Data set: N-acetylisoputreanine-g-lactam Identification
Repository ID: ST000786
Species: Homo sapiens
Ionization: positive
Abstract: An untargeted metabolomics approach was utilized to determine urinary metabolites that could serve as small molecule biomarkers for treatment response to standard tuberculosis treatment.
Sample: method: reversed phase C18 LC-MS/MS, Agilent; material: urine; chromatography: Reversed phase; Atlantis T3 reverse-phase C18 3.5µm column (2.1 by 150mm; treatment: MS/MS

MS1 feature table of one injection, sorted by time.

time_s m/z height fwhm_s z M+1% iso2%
67 180.070 9.6e3 10 - - -
68 59.049 1.7e4 21 1 7 -
68 118.944 1.2e4 9 - - -
69 83.086 1.5e4 27 - - -
73 121.073 4.7e4 10 1 6 -
73 114.068 4.1e4 21 - - -
73 220.998 1.0e4 6 - - -
73 132.103 1.5e4 13 - - -
74 124.041 1.2e4 20 - - -
75 239.053 1.4e4 3 - - -
76 249.082 2.3e4 9 1 20 24
77 319.009 4.7e4 14 1 21 20
77 265.061 1.2e4 9 - - -
77 334.987 1.0e4 13 - - -
82 101.110 6.4e4 26 - - -
82 199.986 1.3e4 5 - - -
83 260.980 2.0e4 15 - - -
83 101.989 1.4e4 13 - - -
83 388.936 1.2e4 15 1 23 -
84 243.999 6.2e4 13 - - -
84 101.019 3.9e4 14 - - -
84 274.954 3.4e4 15 1 6 -
84 88.954 2.6e4 12 - - -
84 71.953 1.1e4 13 - - -
85 244.996 6.7e4 13 1 18 9
85 120.982 4.2e4 12 - - -
85 187.059 2.7e4 13 - - -
85 133.035 2.5e4 13 1 18 18
85 146.037 1.8e4 12 - - -
85 234.184 1.5e4 13 1 12 -
85 175.058 1.3e4 13 - - -
85 444.960 1.2e4 12 - - -
85 161.029 1.1e4 9 - - -
85 86.009 6.4e4 13 - - -
85 70.981 4.7e4 12 - - -
85 113.010 4.0e4 13 - - -
85 201.978 3.6e4 13 - - -
85 216.954 2.6e4 14 1 18 -
85 106.964 1.8e4 13 - - -
85 149.013 1.6e4 13 - - -
85 458.922 1.2e4 9 - - -
85 104.019 1.1e4 13 - - -
85 443.960 9.9e3 11 - - -
85 141.043 9.7e3 13 - - -
86 69.984 4.5e4 12 - - -
86 128.026 4.3e4 12 - - -
86 202.976 4.0e4 12 - - -
86 133.134 2.6e4 7 - - -
86 110.011 2.5e4 13 - - -
86 184.963 2.4e4 12 1 16 -
86 183.966 2.2e4 13 - - -
86 398.912 1.8e4 13 - - -
86 372.958 1.8e4 14 - - -
86 442.948 1.6e4 8 - - -
86 199.982 1.6e4 9 - - -
86 400.911 1.0e4 13 1 33 29
87 214.920 5.1e4 14 - - -
87 284.930 1.3e4 13 - - -
87 458.917 1.2e4 7 - - -
87 268.951 1.6e4 12 - - -
87 328.976 1.1e4 11 - - -
87 414.894 9.6e3 13 1 38 39
88 328.903 1.8e4 14 1 20 21
88 312.928 1.4e4 11 1 33 -
88 147.111 1.4e4 5 - - -
90 98.996 4.6e4 11 - - -
92 250.952 1.1e4 8 - - -
93 266.930 1.7e4 10 1 20 -
93 136.971 1.3e4 12 - - -
93 420.896 9.8e3 9 1 34 -
94 334.918 1.7e4 7 1 25 -
95 350.893 1.1e4 9 1 21 -
95 488.881 9.7e3 9 - - -
95 152.949 1.7e4 11 - - -
95 418.881 1.3e4 7 1 22 -
96 288.923 5.5e4 8 1 15 -
96 272.948 2.5e4 9 1 17 -
96 220.936 2.4e4 8 - - -
96 204.960 2.1e4 8 1 17 -
96 236.909 1.8e4 9 - - -
96 486.869 1.6e4 7 - - -
96 402.905 1.4e4 9 - - -
96 502.845 1.1e4 6 - - -
97 304.897 6.7e4 8 1 11 21
97 320.872 4.2e4 7 - - -
97 440.875 2.8e4 5 - - -
97 424.898 2.6e4 5 1 20 -
97 356.910 1.7e4 6 - - -
97 372.887 1.6e4 5 - - -
99 258.902 5.8e4 8 - - -
99 106.952 4.9e4 12 - - -
99 158.966 2.5e4 7 - - -
99 274.877 2.4e4 5 - - -
99 174.939 2.0e4 6 - - -
99 190.915 1.9e4 8 - - -
100 203.225 4.6e4 13 - - -
100 155.060 4.1e4 10 - - -
100 124.924 2.6e4 10 - - -
106 139.085 4.6e4 14 - - -
106 99.092 4.6e4 33 - - -
